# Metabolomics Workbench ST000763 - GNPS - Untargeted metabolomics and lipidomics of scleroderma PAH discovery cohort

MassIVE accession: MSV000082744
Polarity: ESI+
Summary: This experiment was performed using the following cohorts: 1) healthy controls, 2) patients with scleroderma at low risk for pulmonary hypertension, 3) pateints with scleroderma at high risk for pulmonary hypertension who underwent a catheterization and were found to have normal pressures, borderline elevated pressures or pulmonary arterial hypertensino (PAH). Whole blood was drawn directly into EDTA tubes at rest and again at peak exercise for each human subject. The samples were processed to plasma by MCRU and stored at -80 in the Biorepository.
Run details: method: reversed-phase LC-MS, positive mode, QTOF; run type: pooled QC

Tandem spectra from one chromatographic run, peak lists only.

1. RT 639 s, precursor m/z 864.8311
(551.4996,92)
(563.5031,323)
(565.5181,983)
(577.5183,853)
(579.5340,123)
(591.5340,999)
(605.5507,212)

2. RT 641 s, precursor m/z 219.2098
(54.9885,52)
(98.9760,999)
(158.0110,51)
(158.9950,152)
(159.0316,273)
(203.1438,48)

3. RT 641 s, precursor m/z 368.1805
(307.9606,999)

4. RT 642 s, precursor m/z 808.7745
(184.0728,459)
(319.1974,119)
(320.1968,56)
(345.2129,47)
(369.3517,148)
(370.3544,65)
(509.4904,151)
(535.5099,543)
(537.5250,252)
(549.4882,120)
(551.4980,67)
(563.5414,143)
(580.5345,47)
(625.5161,132)
(747.5471,53)
(748.5646,999)
(749.5057,151)
(749.5453,45)
(791.7229,78)

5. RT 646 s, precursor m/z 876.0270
(575.5005,430)
(576.5046,939)
(577.5213,444)
(578.5184,764)
(590.5429,72)
(601.5183,406)
(602.5213,999)
(603.5438,53)
(604.5429,134)
(840.7410,46)
(858.7643,300)
(858.8696,49)

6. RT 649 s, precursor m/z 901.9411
(577.5167,45)
(578.5153,65)
(579.5295,48)
(599.4959,95)
(600.4984,47)
(601.5168,460)
(602.5240,999)
(602.6259,193)
(603.5341,283)
(604.5397,521)
(604.6443,45)
(619.5562,53)
(628.5283,74)
(628.5516,67)
(786.5900,48)
(871.7734,301)
(884.7819,308)

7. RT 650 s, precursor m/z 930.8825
(575.5026,42)
(601.5193,693)
(603.5356,305)
(605.5475,168)
(607.5674,47)
(629.5507,326)
(631.5671,999)
(633.5822,722)
(657.5828,77)
(913.8190,152)

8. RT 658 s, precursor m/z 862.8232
(561.5227,73)
(563.5371,477)
(565.5556,546)
(575.5022,147)
(577.5207,110)
(589.5537,828)
(591.5690,75)
(603.5362,78)
(617.5841,35)
(845.7947,109)
(862.8145,999)

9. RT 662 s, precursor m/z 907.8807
(577.5166,79)
(578.5237,127)
(580.5375,43)
(605.5503,448)
(606.5517,999)
(607.5668,297)
(608.5673,581)
(633.5810,100)
(634.5866,220)

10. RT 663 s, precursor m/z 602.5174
(88.1130,454)
(543.2630,22)
(602.5179,999)

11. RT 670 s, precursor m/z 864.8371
(563.5259,79)
(563.5484,71)
(565.5532,695)
(577.5234,198)
(579.5281,39)
(591.5681,769)
(593.5862,58)
(619.6068,49)
(847.8065,176)
(864.8287,999)

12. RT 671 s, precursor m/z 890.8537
(547.4769,31)
(565.5701,26)
(575.5044,97)
(589.5530,127)
(591.5685,468)
(593.5885,535)
(603.5330,133)
(617.5868,462)
(619.5945,43)
(619.6149,26)
(645.6226,104)
(873.8322,60)
(890.8466,999)

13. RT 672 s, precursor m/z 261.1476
(98.9762,999)
(99.9799,184)
(135.0806,46)
(140.0020,282)
(141.0054,272)
(141.0472,47)
(156.9683,75)
(158.9974,125)
(159.0311,176)
(160.0030,151)
(160.0349,289)
(160.0490,63)
(183.9778,40)
(200.0620,84)
(200.9330,56)
(201.0271,56)
(201.0661,99)
(219.1137,44)
(220.0172,44)
(220.0527,44)
(242.9738,232)
(243.9880,47)
(244.0839,62)
(244.1203,47)

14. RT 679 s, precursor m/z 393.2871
(71.0884,71)
(100.1163,54)
(114.1296,49)
(149.0234,608)
(150.0257,788)
(151.0282,426)
(167.0355,99)
(169.0395,75)
(245.8817,72)
(255.9117,181)
(264.9960,50)
(266.1882,50)
(271.9394,66)
(272.9426,187)
(281.1563,64)
(287.8979,182)
(297.9102,76)
(297.9261,46)
(309.1995,47)
(310.1529,54)
(310.1770,135)
(314.9289,82)
(315.0142,48)
(315.9244,245)
(332.9579,182)
(333.0262,140)
(349.0280,75)
(393.2925,999)

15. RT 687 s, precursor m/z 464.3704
(73.0480,30)
(74.0979,727)
(88.1136,150)
(100.1164,46)
(102.1240,35)
(223.0704,52)
(343.0078,173)
(343.0203,56)
(363.2083,99)
(381.1831,89)
(381.2204,68)
(429.0746,72)
(431.0884,180)
(447.1106,137)
(447.1284,266)
(464.3744,999)

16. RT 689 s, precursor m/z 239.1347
(80.9500,551)
(84.0811,308)
(105.0366,851)
(110.0227,124)
(116.1466,511)
(127.0492,891)
(155.0377,591)
(155.0878,443)
(163.0771,555)
(163.0873,757)
(170.0803,516)
(197.1069,999)
(197.1370,999)

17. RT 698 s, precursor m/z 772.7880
(184.0733,73)
(279.2318,55)
(475.5241,440)
(492.5449,39)
(571.6074,35)
(643.6408,35)
(755.7638,859)
(772.7917,999)

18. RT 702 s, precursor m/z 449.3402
(59.0632,439)
(88.1145,23)
(265.1186,54)
(366.2206,32)
(389.1198,49)
(449.3441,999)

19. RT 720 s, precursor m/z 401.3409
(88.0775,74)
(88.1134,999)
(89.1167,271)
(229.0390,73)
(269.1069,238)
(280.9299,101)
(314.2045,48)
(341.0961,659)
(384.1479,47)
(401.3410,545)

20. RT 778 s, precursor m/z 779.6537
(116.1440,91)
(221.0486,118)
(222.0485,77)
(462.2920,55)
(473.3313,103)
(474.3340,212)
(726.6147,100)
(743.4567,485)
(744.6233,999)
(762.6254,56)
(762.6525,42)
(779.6582,804)

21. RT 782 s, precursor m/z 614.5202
(55.0566,9)
(100.1133,195)
(224.9559,10)
(238.9678,13)
(252.9859,41)
(266.9957,57)
(281.0124,161)
(295.0306,60)
(297.0110,8)
(309.0488,18)
(309.0782,31)
(521.2585,15)
(549.3284,32)
(551.3062,22)
(563.3404,170)
(579.3754,192)
(579.5506,19)
(597.3753,21)
(597.3950,36)
(597.4628,46)
(614.5165,999)

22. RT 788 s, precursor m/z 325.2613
(84.0817,60)
(88.1136,999)
(127.0888,73)
(181.0588,73)
(198.1618,61)
(208.1696,78)
(222.9865,65)
(223.1098,195)
(224.0975,49)
(224.1117,106)
(238.1522,168)
(242.1694,68)
(264.9939,548)
(283.1785,219)
(325.2647,343)

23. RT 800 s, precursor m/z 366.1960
(88.1134,300)
(201.0454,125)
(263.0236,55)
(279.0931,999)
(296.9200,51)
(366.2000,322)

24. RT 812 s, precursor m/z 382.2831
(84.0823,31)
(88.1134,591)
(100.1136,528)
(102.1280,310)
(105.0293,105)
(128.9519,116)
(213.1308,199)
(277.9627,114)
(278.0039,170)
(278.9036,57)
(283.1768,172)
(298.1742,353)
(321.9529,122)
(322.0136,122)
(340.1716,126)
(340.1904,189)
(382.2804,999)

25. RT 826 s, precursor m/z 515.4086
(88.1161,50)
(115.0219,57)
(143.0167,341)
(329.2144,348)
(437.2112,476)
(455.2240,999)

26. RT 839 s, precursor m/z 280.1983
(84.0823,63)
(98.9762,999)
(99.9792,290)
(113.0594,77)
(149.0231,522)
(150.0263,466)
(158.0076,57)
(158.9960,341)
(159.0328,445)
(160.0021,320)
(160.0359,382)
(160.9863,90)
(179.0841,63)
(196.1093,124)
(201.0461,220)
(202.0499,507)
(206.0899,84)
(210.1231,65)
(219.0542,75)
(220.0232,102)
(220.0571,177)
(220.0953,102)
(238.1166,70)
(238.1547,285)
(238.1903,58)
(252.1683,81)
(263.1475,95)
(280.2015,604)

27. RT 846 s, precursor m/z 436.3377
(88.1138,88)
(127.1536,35)
(149.0224,419)
(263.0532,93)
(271.9751,137)
(271.9883,34)
(353.2154,59)
(375.9909,60)
(391.2860,524)
(394.2608,41)
(436.3428,999)

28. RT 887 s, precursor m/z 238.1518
(84.0814,325)
(88.1148,999)
(98.9728,494)
(112.0489,300)
(127.0851,80)
(137.0352,332)
(155.0788,88)
(196.0771,397)
(196.1080,795)
(196.1443,596)
(221.1386,106)
(221.1560,317)

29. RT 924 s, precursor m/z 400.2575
(74.0979,103)
(88.0762,121)
(88.1131,999)
(220.9158,43)
(271.1566,59)
(339.9708,71)

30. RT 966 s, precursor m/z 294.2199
(88.1130,77)
(100.1126,349)
(107.9655,100)
(113.9515,621)
(130.9789,125)
(131.9599,582)
(132.9581,79)
(149.9630,117)
(151.0516,101)
(155.9983,205)
(157.0501,206)
(161.0955,999)
(172.9861,126)
(173.9726,162)
(174.0080,957)
(193.0930,86)
(203.1071,254)
(210.1221,179)
(211.1093,269)
(211.1485,219)
(216.9656,141)
(221.1154,387)
(234.0573,513)
(235.1724,168)
(238.1463,95)
(252.1376,304)
(252.1676,174)
(277.1819,445)

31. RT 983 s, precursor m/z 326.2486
(88.0779,66)
(88.1132,999)
(89.1173,76)
(100.1141,81)
(107.9647,73)
(128.9574,46)
(171.1106,66)
(181.0119,122)
(181.1021,41)
(183.0771,41)
(222.0399,90)
(223.9748,45)
(225.1518,61)
(265.9559,214)
(265.9793,66)
(265.9970,156)
(266.9715,115)
(284.1957,77)
(309.1765,71)
(309.2286,266)
(326.2469,729)

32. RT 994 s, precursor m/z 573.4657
(59.0631,194)
(453.1896,34)
(513.1898,140)
(513.2324,37)
(538.3432,50)
(573.4694,999)

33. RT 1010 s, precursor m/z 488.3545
(103.0388,21)
(277.2228,52)
(359.2013,159)
(471.3301,525)
(488.3611,999)

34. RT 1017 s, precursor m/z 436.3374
(88.1155,187)
(100.1124,86)
(149.0209,608)
(169.9100,199)
(213.9308,291)
(233.1250,81)
(255.9062,85)
(261.1408,97)
(263.0596,323)
(266.1523,65)
(271.9458,164)
(271.9774,416)
(279.1562,322)
(287.8978,90)
(305.9859,174)
(315.9637,118)
(348.0349,558)
(353.1702,150)
(353.1971,487)
(353.2363,75)
(357.9377,314)
(375.9668,270)
(376.0079,77)
(376.0334,245)
(377.1190,77)
(391.2820,473)
(419.3239,82)
(436.3426,999)

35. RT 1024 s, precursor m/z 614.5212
(83.0874,12)
(100.1130,224)
(252.9820,33)
(266.9956,45)
(281.0148,151)
(295.0294,53)
(309.0439,44)
(309.0870,11)
(415.2455,13)
(549.3293,41)
(551.2960,17)
(563.3494,120)
(579.3708,207)
(597.3790,35)
(597.4554,15)
(597.4716,12)
(614.5178,999)

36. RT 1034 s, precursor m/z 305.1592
(59.0646,19)
(62.9810,26)
(64.9787,65)
(80.9470,15)
(98.9772,8)
(113.0610,43)
(142.9669,29)
(184.9736,110)
(222.9613,97)
(244.9180,25)
(244.9312,25)
(244.9723,114)
(305.1587,999)

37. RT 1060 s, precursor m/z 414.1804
(88.0771,70)
(88.1134,999)
(102.1282,58)
(266.0265,84)
(353.9445,124)
(378.9180,282)
(414.1833,208)

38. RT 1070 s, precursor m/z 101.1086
(55.0573,102)
(56.0610,188)
(59.0631,264)
(83.0875,12)
(84.0901,248)
(101.1102,999)

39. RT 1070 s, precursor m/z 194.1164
(107.0509,298)
(135.0445,999)

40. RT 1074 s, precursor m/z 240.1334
(56.9691,18)
(84.0826,32)
(85.0396,148)
(109.0806,33)
(112.9274,33)
(127.0855,410)
(149.0207,29)
(155.1140,44)
(156.0812,20)
(157.9754,39)
(159.1163,20)
(163.0753,40)
(164.0780,30)
(177.0713,31)
(180.0578,42)
(180.9780,84)
(181.1019,32)
(184.1115,32)
(195.1205,44)
(195.1280,49)
(198.0903,105)
(223.1294,47)
(240.1341,999)

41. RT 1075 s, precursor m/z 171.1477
(55.0561,17)
(58.0656,23)
(59.0626,11)
(72.0461,54)
(84.0798,72)
(88.0791,63)
(89.0727,35)
(102.0911,30)
(125.0760,33)
(129.1044,85)
(171.1500,999)

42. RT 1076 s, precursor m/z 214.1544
(85.0432,217)
(113.0369,406)
(113.9533,75)
(127.0854,259)
(131.0824,215)
(155.0824,476)
(197.1289,999)
(214.1571,611)

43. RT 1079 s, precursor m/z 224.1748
(77.0373,133)
(77.0407,333)
(91.0569,761)
(93.0731,623)
(121.0664,334)
(122.0304,252)
(123.0552,674)
(150.0259,651)
(164.1222,608)
(165.0541,244)
(182.0939,461)
(182.1269,999)
(207.1078,219)

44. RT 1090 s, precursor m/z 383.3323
(59.0629,17)
(100.1139,25)
(112.9221,42)
(130.9320,182)
(157.0984,25)
(158.9045,27)
(172.9794,115)
(174.9225,33)
(190.9894,24)
(201.0029,23)
(202.9673,24)
(216.9653,24)
(218.9118,65)
(218.9484,83)
(219.0219,25)
(247.2492,27)
(260.9637,21)
(262.9518,21)
(263.0044,32)
(278.9694,89)
(300.1646,17)
(322.9610,38)
(322.9892,179)
(323.2350,18)
(325.2803,27)
(338.9991,78)
(341.1896,40)
(383.3309,999)

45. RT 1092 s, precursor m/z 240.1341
(84.0827,101)
(85.0388,188)
(85.0468,81)
(98.9700,22)
(127.0839,292)
(138.9659,52)
(157.9737,319)
(180.9666,59)
(180.9765,452)
(198.1194,124)
(223.1175,99)
(240.1370,999)

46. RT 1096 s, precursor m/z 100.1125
(55.0574,999)
(83.0874,781)
(100.1139,802)

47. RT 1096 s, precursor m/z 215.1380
(71.9413,128)
(98.9776,90)
(100.1115,60)
(112.9232,465)
(113.9515,999)
(114.0296,129)
(130.9371,104)
(131.0831,242)
(131.9622,69)
(154.9328,877)
(154.9752,977)
(155.9922,113)
(172.9460,159)
(173.1257,702)
(196.9128,42)
(196.9444,254)

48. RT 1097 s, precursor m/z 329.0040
(80.9737,35)
(98.9855,548)
(174.9878,309)
(176.9859,155)
(250.9942,154)
(252.9939,325)
(253.0056,299)
(268.9213,128)
(329.0036,999)

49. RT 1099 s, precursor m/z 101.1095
(55.0572,121)
(56.0610,199)
(59.0629,220)
(83.0872,20)
(84.0905,243)
(101.1093,999)

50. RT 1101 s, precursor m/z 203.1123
(82.9978,722)
(101.0099,640)
(102.9736,105)
(128.9540,78)
(143.0209,216)
(143.0299,371)
(143.0553,999)
(203.1163,49)

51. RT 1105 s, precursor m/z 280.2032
(98.9756,999)
(99.9787,237)
(113.0623,45)
(137.0359,53)
(149.0245,145)
(150.0261,157)
(158.9967,441)
(159.0325,401)
(160.0022,414)
(160.0363,390)
(196.1078,85)
(197.1290,42)
(201.0473,165)
(202.0506,305)
(219.0526,70)
(220.0247,42)
(220.0548,190)
(220.0931,155)
(238.1284,48)
(238.1565,134)
(238.1917,66)
(252.1691,53)
